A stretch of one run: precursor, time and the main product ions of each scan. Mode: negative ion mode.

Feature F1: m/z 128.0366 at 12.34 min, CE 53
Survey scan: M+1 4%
61.9870 (9), 69.9467 (9), 91.9902 (13), 128.0366 (100)

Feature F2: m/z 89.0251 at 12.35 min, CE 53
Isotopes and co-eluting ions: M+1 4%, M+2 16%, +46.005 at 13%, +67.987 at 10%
65.5851 (3), 89.0252 (100)

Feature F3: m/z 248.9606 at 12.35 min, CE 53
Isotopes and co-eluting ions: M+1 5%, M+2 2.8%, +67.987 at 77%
112.9872 (100), 139.1460 (65), 147.9495 (60), 152.0529 (66)

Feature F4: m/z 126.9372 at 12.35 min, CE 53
66.0237 (32), 82.9466 (100), 91.9929 (47), 112.0590 (32)

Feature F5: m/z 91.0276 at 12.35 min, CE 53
53.5616 (97), 60.3956 (86), 61.9565 (91), 67.4630 (100), 86.1653 (98)

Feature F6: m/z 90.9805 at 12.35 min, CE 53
51.7970 (95), 63.0785 (87), 68.0535 (100), 85.9938 (98)

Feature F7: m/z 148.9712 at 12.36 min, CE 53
61.9883 (100), 63.9925 (76), 91.9916 (76), 92.8666 (42), 113.1075 (45)

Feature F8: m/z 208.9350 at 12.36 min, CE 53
62.8752 (30), 70.8510 (33), 91.9899 (100)

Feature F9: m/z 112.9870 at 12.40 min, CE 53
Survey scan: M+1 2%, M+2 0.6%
63.8827 (1), 68.9958 (100), 91.9907 (2), 112.9870 (5)

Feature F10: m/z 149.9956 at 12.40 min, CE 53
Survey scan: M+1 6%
51.1376 (62), 56.0508 (77), 82.2270 (69), 87.0113 (69), 121.5260 (72), 122.7550 (75), 137.7934 (85), 149.9956 (100)

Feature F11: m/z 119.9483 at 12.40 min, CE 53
52.9907 (6), 61.9883 (100), 96.5332 (8), 97.3116 (7)

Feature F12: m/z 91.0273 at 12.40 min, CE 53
64.9899 (100)

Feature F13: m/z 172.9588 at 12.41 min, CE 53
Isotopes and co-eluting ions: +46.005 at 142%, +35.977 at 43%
67.0412 (6), 76.9704 (25), 91.9884 (10), 91.9931 (9), 104.0226 (6), 144.9686 (7), 154.9487 (100), 172.9583 (10)

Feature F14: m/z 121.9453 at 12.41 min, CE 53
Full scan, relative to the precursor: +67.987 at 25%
52.5374 (23), 61.9884 (100), 78.2923 (28), 104.4248 (26), 118.2590 (25)

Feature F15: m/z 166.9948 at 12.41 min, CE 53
61.0444 (56), 67.0772 (50), 68.9960 (100), 91.9933 (51), 117.9797 (49), 136.0053 (50)

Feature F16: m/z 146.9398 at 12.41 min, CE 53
61.9884 (100)

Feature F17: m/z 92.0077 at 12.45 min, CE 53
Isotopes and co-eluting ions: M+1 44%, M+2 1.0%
55.7313 (100), 66.7926 (93), 74.2699 (95), 78.4087 (96), 79.8802 (92), 84.7630 (96), 85.2903 (100)

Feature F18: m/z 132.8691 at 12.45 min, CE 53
68.9959 (36), 70.9518 (8), 78.0065 (10), 132.8693 (100)

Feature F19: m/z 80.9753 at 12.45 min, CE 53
73.9126 (100)

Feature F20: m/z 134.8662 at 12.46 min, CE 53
62.9523 (9), 65.0145 (21), 79.9519 (10), 91.9922 (12), 92.0262 (51), 134.8669 (100)

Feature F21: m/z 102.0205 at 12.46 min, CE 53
63.2583 (90), 96.3576 (95), 99.5455 (100)

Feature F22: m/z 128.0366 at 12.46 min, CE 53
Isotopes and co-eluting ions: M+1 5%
50.1924 (20), 62.2438 (20), 62.5308 (21), 84.9437 (75), 91.9905 (100), 107.9577 (28)

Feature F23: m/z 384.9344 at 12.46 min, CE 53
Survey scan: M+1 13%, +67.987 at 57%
81.9726 (99), 85.0905 (95), 85.8767 (86), 91.9924 (100), 102.8839 (97), 213.9443 (96), 229.1032 (95), 242.2341 (91)

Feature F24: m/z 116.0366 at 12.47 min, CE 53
52.5066 (79), 55.2838 (84), 70.6059 (91), 71.5355 (92), 77.0898 (89), 110.4571 (100), 110.9155 (95)

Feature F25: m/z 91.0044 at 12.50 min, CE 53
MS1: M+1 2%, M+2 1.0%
56.1684 (75), 57.8218 (91), 58.8711 (83), 65.8539 (74), 70.0331 (75), 73.4141 (100), 74.9990 (82), 75.8874 (94), 86.6982 (88)

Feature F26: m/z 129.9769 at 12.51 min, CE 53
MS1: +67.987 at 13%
50.6184 (1), 56.1668 (1), 61.9884 (100), 91.9843 (2), 91.9944 (2), 100.3925 (1)

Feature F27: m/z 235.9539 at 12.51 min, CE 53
51.4513 (3), 58.1344 (3), 61.9883 (100), 70.6749 (3), 87.7320 (4), 91.9924 (5), 125.8126 (4), 141.3854 (4)

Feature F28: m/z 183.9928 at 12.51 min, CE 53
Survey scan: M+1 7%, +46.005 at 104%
51.0475 (7), 68.9958 (100), 69.9994 (42), 70.0026 (9), 106.0419 (9), 113.9904 (11), 168.1173 (10)

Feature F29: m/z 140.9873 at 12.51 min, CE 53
51.1945 (89), 52.3261 (82), 58.5770 (82), 62.1131 (86), 65.1169 (83), 67.4086 (88), 72.5023 (92), 83.5275 (93), 99.6081 (99), 107.1219 (100)

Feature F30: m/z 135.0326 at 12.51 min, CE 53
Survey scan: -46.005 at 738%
65.0145 (54), 89.0251 (62), 91.9889 (32), 92.0262 (100), 135.0327 (66)

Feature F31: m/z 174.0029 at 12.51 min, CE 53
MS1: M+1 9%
61.9884 (100), 91.9885 (11), 91.9937 (18), 128.0370 (14)

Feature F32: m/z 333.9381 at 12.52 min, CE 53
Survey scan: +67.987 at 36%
50.5587 (11), 53.4718 (11), 61.9883 (100), 74.5855 (11), 103.3454 (12), 103.6320 (12), 108.0031 (10), 121.7958 (11), 166.0078 (14)

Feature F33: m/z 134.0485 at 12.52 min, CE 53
51.8676 (22), 52.3342 (18), 68.2458 (21), 82.2485 (21), 105.4042 (23), 107.0378 (26), 134.0487 (100)

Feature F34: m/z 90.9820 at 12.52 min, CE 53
67.2720 (99), 75.2411 (82), 75.6180 (97), 76.7146 (100), 83.0661 (92)

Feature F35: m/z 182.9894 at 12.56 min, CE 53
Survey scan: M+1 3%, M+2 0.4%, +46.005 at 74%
68.9959 (100), 112.9872 (24)

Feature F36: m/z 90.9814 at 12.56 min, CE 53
57.2373 (82), 71.3045 (83), 73.9626 (87), 77.8871 (100), 83.8895 (94)

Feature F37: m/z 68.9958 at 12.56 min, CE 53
59.9848 (100), 60.1873 (92)

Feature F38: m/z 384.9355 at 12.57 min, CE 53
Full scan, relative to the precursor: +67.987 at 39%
55.1483 (72), 68.7911 (77), 74.5769 (71), 75.3111 (66), 84.7851 (67), 128.4170 (78), 132.6268 (81), 150.8847 (85), 323.3987 (100), 365.8409 (89)

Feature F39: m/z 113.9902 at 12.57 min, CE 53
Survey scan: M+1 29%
51.5244 (100), 58.9215 (80), 75.7750 (92), 78.0334 (80), 87.7865 (75), 91.9906 (100), 96.7496 (92), 100.2922 (75), 109.5427 (82)

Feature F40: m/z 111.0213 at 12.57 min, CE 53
65.1390 (95), 82.1340 (97), 102.2322 (100)

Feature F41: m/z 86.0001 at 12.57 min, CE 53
50.0298 (69), 50.8983 (90), 54.0673 (71), 62.9769 (87), 63.0334 (84), 65.0951 (85), 66.0439 (93), 77.0034 (100), 81.9694 (94), 82.9378 (81)

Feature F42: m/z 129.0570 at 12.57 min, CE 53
51.9361 (36), 84.9438 (100), 103.0502 (38), 110.9238 (37)

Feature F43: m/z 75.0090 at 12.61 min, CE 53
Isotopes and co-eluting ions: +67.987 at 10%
62.7454 (13), 65.7609 (16), 75.0092 (100)

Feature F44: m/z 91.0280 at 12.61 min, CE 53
54.5303 (67), 77.3334 (92), 78.3436 (75), 85.2538 (100)

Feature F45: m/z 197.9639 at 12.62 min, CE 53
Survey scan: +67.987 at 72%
60.0801 (7), 61.9883 (100), 72.8781 (6), 91.9900 (11), 91.9975 (7), 94.9635 (6), 101.0348 (7), 111.9733 (6), 131.1442 (6), 169.9338 (6)

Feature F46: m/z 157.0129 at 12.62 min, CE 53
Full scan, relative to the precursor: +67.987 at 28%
57.9087 (25), 66.0835 (33), 89.0251 (100), 113.8557 (32)

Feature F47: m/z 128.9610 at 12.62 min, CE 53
52.2888 (33), 53.5707 (28), 71.1422 (40), 73.1486 (35), 84.9437 (100), 91.9885 (58), 91.9934 (80), 113.1640 (37), 121.5016 (39)

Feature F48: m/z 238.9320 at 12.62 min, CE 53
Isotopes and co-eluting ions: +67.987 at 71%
50.3366 (72), 91.9950 (92), 103.4562 (85), 108.6111 (93), 113.7026 (85), 117.2637 (93), 150.9650 (100), 221.0976 (98)

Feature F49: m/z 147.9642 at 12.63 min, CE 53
61.9885 (100), 62.9854 (89), 74.8980 (39), 81.0314 (43), 90.9032 (45), 91.9925 (49)

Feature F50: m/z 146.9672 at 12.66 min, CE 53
61.9883 (100)

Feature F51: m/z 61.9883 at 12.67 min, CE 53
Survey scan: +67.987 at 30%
61.9884 (100)

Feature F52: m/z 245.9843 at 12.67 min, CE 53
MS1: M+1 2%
61.9884 (100), 73.0413 (2), 112.9064 (2), 229.7998 (2)

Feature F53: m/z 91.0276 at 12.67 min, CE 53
57.9894 (99), 58.1573 (94), 68.4204 (100), 75.1323 (88)

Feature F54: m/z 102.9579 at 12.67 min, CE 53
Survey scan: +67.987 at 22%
50.6193 (56), 78.7543 (58), 91.9928 (100), 99.0166 (70)

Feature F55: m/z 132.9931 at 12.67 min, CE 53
51.9403 (27), 56.9069 (24), 68.9959 (100), 87.0213 (24)

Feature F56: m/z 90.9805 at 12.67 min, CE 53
65.0711 (78), 83.3642 (82), 83.6931 (81), 89.2588 (100)

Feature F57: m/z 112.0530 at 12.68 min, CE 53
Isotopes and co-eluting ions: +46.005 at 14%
95.2716 (57), 98.5181 (63), 112.0528 (100)

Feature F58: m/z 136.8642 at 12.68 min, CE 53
56.0200 (30), 56.0692 (29), 74.9819 (34), 91.9909 (69), 102.8689 (32), 108.8502 (31), 136.8643 (100)

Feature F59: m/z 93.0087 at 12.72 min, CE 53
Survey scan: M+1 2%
65.4999 (81), 66.5575 (86), 69.0796 (99), 72.5266 (100), 79.6522 (86), 82.5504 (86)

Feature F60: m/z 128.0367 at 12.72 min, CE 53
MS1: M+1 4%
68.7170 (7), 77.6924 (8), 99.6779 (8), 128.0367 (100)

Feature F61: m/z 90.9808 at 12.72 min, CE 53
64.5456 (100), 82.1878 (90)

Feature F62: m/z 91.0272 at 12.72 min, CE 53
56.4253 (100), 73.9064 (97), 75.6845 (98)

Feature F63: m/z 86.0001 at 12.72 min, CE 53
53.0841 (20), 63.2592 (25), 86.0002 (100)

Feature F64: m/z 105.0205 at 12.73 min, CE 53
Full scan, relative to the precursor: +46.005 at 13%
59.0028 (13), 59.0138 (100), 62.0843 (13), 84.9480 (16), 91.9906 (24)

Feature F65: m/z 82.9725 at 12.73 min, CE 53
53.7504 (79), 68.8257 (100), 70.6793 (87), 71.0573 (89)

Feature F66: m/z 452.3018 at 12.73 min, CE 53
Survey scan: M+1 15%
60.0168 (61), 85.1040 (70), 85.9676 (64), 91.9886 (92), 91.9934 (100), 125.9688 (66), 310.0275 (72)

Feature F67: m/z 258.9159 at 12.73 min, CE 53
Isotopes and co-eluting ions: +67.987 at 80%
68.9925 (67), 91.9890 (90), 91.9935 (100), 102.9499 (83), 129.8983 (70)

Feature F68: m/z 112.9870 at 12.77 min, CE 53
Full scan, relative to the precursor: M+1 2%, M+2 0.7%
68.9959 (100), 82.0610 (1), 83.9482 (2), 95.9171 (1), 112.9874 (3)

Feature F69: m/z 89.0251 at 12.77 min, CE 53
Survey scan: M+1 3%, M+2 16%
52.9292 (3), 54.2465 (3), 68.8705 (4), 89.0251 (100)

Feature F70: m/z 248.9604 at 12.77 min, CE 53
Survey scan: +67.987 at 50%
51.8650 (60), 53.1904 (81), 74.9598 (100), 88.1663 (87), 89.4245 (87), 112.9868 (95), 132.5462 (85), 146.9638 (100), 237.6968 (86)

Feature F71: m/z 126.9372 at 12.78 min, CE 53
82.9467 (100), 91.9746 (19), 91.9914 (39)

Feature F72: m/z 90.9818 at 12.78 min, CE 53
55.3676 (71), 66.2317 (86), 66.5394 (100), 70.8096 (66), 71.5254 (73)

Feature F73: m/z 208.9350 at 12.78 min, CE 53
51.0057 (35), 91.9895 (100), 176.8889 (51), 206.2162 (49)

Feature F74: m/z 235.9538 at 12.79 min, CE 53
56.4123 (23), 61.9883 (100), 73.6689 (21), 78.1693 (22), 83.6864 (21), 91.9894 (41), 134.5062 (26), 137.0636 (24), 191.5663 (23)

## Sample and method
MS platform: Thermo Q Exactive Orbitrap
Run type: blank
Data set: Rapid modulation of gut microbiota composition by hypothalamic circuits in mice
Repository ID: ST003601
